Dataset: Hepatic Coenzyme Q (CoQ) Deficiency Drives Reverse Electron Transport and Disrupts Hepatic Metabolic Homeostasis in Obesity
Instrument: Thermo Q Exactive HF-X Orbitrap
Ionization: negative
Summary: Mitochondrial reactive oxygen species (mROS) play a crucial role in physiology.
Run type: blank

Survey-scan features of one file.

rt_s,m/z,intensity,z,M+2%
408,194.906,1.3e6,-,-
408,116.929,1.3e6,-,-
408,143.916,2.4e5,-,-
408,195.906,2.0e5,1,4
408,117.929,1.5e5,1,-
408,272.883,1.2e5,-,-
408,99.926,1.1e5,-,-
410,99.006,7.2e5,1,-
410,154.948,2.0e5,-,-
410,196.902,6.1e4,-,-
415,101.061,1.8e5,-,-
415,187.098,1.5e5,-,-
415,165.019,1.1e5,1,-
417,98.972,2.8e6,-,-
417,236.916,1.3e6,-,-
417,181.010,3.8e5,-,-
417,204.971,3.7e5,-,-
417,296.937,3.4e5,-,-
417,246.981,2.4e5,-,-
417,179.945,2.2e5,1,-
417,270.943,2.1e5,-,-
417,76.970,1.7e5,-,-
417,121.030,1.7e5,-,-
417,158.993,1.6e5,-,-
417,156.943,1.5e5,-,-
417,286.974,1.4e5,-,-
417,131.035,1.4e5,-,-
417,103.957,1.4e5,-,-
417,99.972,1.3e5,-,-
417,78.966,1.1e5,-,-
417,144.976,8.4e4,-,-
417,294.904,7.8e4,-,-
417,200.986,6.5e4,-,-
418,178.945,2.4e6,-,-
418,238.912,1.9e6,-,-
418,176.950,1.6e6,-,-
418,180.941,1.3e6,-,-
418,240.908,1.0e6,-,-
418,318.885,6.2e5,-,-
418,316.889,2.9e5,1,-
418,239.911,2.8e5,1,47
418,258.918,1.8e5,-,-
418,237.916,1.7e5,-,-
418,298.933,1.7e5,-,-
418,134.866,1.6e5,-,-
418,158.939,1.5e5,-,-
418,177.949,1.5e5,-,-
418,310.935,1.3e5,-,-
418,380.847,1.1e5,-,-
418,314.894,9.7e4,-,-
418,352.946,9.4e4,1,-
418,328.984,9.1e4,-,-
418,296.883,7.8e4,-,-
418,182.938,7.5e4,-,-
420,122.970,2.3e5,-,-
420,294.942,1.8e5,-,-
420,242.904,1.3e5,-,-
420,187.107,1.2e5,-,-
420,260.914,1.2e5,-,-
420,317.922,7.2e4,-,-
421,300.874,7.8e4,-,-
421,256.922,6.9e4,-,-
422,96.976,5.8e5,-,-
422,320.881,4.3e5,1,17
422,100.968,2.0e5,-,-
422,100.986,1.3e5,-,-
422,156.997,1.2e5,-,-
422,142.996,1.1e5,-,-
422,301.907,7.2e4,-,-
422,374.860,6.8e4,-,-
424,181.940,1.0e5,-,-
425,298.879,1.3e5,-,-
426,234.921,4.0e5,-,-
426,378.852,2.0e5,-,-
426,376.856,1.8e5,1,-
426,319.884,1.2e5,-,-
426,260.953,8.8e4,-,-
426,376.907,6.4e4,-,-
428,232.764,8.5e4,-,-
428,234.762,6.2e4,-,-
430,132.868,7.9e5,-,-
430,136.863,1.9e5,-,-
430,230.766,6.1e4,-,-
432,78.966,7.8e4,-,-
438,117.019,1.5e5,-,-
446,100.986,1.2e5,-,-
452,76.970,2.0e5,-,-
452,78.966,8.5e4,-,-
456,131.035,1.7e5,-,-
456,228.932,1.5e5,-,-
458,101.061,1.9e5,-,-
458,188.940,1.5e5,-,-
458,117.929,1.1e5,-,-
458,99.972,9.9e4,-,-
458,276.875,8.0e4,-,-
458,95.980,6.6e4,-,-
459,179.038,5.9e4,-,-
462,154.948,2.3e5,-,-
462,176.984,9.8e4,-,-
463,147.947,2.5e5,-,-
463,103.957,1.3e5,-,-
463,99.972,8.8e4,-,-
463,146.966,8.5e4,-,-
471,101.061,1.8e5,-,-
473,131.035,1.7e5,-,-
473,100.986,1.1e5,-,-
473,117.929,1.1e5,-,-
480,173.958,9.6e4,-,-
481,82.030,9.4e4,-,-
481,87.045,7.9e4,-,-
483,121.030,1.3e5,-,-
490,76.970,2.0e5,-,-
490,100.986,1.1e5,-,-
495,117.019,3.1e5,1,-
495,156.943,7.2e4,-,-
503,154.948,2.7e5,-,-
509,100.986,8.9e4,-,-
509,99.972,8.4e4,-,-
510,121.030,1.4e5,-,-
510,381.009,1.1e5,-,-
513,299.006,3.4e5,-,-
513,136.863,9.4e4,-,-
523,103.957,9.9e4,-,-
526,112.923,1.0e5,-,-
526,90.971,8.9e4,-,-
527,154.948,3.0e5,-,-
530,220.996,9.2e4,-,-
531,99.926,1.1e5,-,-
540,158.911,6.6e4,-,-
541,99.926,1.6e5,-,-
541,90.971,1.5e5,-,-
543,165.020,7.4e4,-,-
546,145.051,6.8e4,-,-
547,178.945,2.3e6,-,-
547,238.912,1.9e6,-,-
547,98.972,1.7e6,-,-
547,176.950,1.6e6,-,-
547,236.916,1.5e6,-,-
547,180.941,1.0e6,-,-
547,240.908,9.4e5,-,-
547,318.885,6.4e5,-,-
547,234.921,5.2e5,-,-
547,296.937,4.1e5,-,-
547,316.889,3.8e5,-,-
547,174.954,3.7e5,-,-
547,320.881,3.6e5,1,17
547,131.035,2.5e5,-,-
547,239.911,2.5e5,1,42
547,294.942,2.3e5,-,-
547,376.856,2.1e5,1,86
547,237.916,2.0e5,-,-
547,179.945,2.0e5,1,41
547,298.933,1.6e5,-,-
547,122.970,1.5e5,-,-
547,276.875,1.5e5,-,-
547,156.943,1.5e5,-,-
547,352.856,1.5e5,1,47
547,158.939,1.4e5,-,-
547,177.949,1.4e5,-,-
547,100.968,1.4e5,-,-
547,258.918,1.3e5,-,-
547,314.894,1.3e5,-,-
547,298.879,1.2e5,-,-
547,319.884,1.2e5,-,-
547,374.860,1.1e5,1,-
547,260.953,1.1e5,-,-
547,242.904,1.1e5,-,-
547,158.993,1.1e5,-,-
547,380.848,1.0e5,-,-
547,200.986,9.5e4,-,-
547,260.914,9.0e4,-,-
547,296.883,8.6e4,-,-
547,235.920,7.6e4,-,-
547,300.874,7.4e4,-,-
547,312.898,6.6e4,-,-
547,317.889,6.3e4,-,-
547,200.893,6.2e4,-,-
549,99.972,7.5e4,-,-
550,96.960,6.9e5,-,-
550,117.019,2.5e5,-,-
550,200.945,9.3e4,-,-
550,118.942,8.1e4,-,-
554,154.948,4.7e5,-,-
554,132.868,1.2e5,-,-
565,100.986,1.3e5,-,-
565,239.872,6.9e4,-,-
566,143.916,4.4e5,-,-
566,240.871,2.1e5,-,-
566,118.927,1.6e5,-,-
566,238.870,1.4e5,-,-
566,237.871,1.4e5,-,-
566,103.957,1.2e5,-,-
566,234.872,1.2e5,-,-
566,82.030,8.6e4,-,-
566,162.894,8.5e4,-,-
566,236.871,7.9e4,-,-
566,242.873,7.5e4,-,-
568,272.883,1.3e6,-,-
568,196.902,3.9e5,1,10
568,99.926,2.6e5,-,-
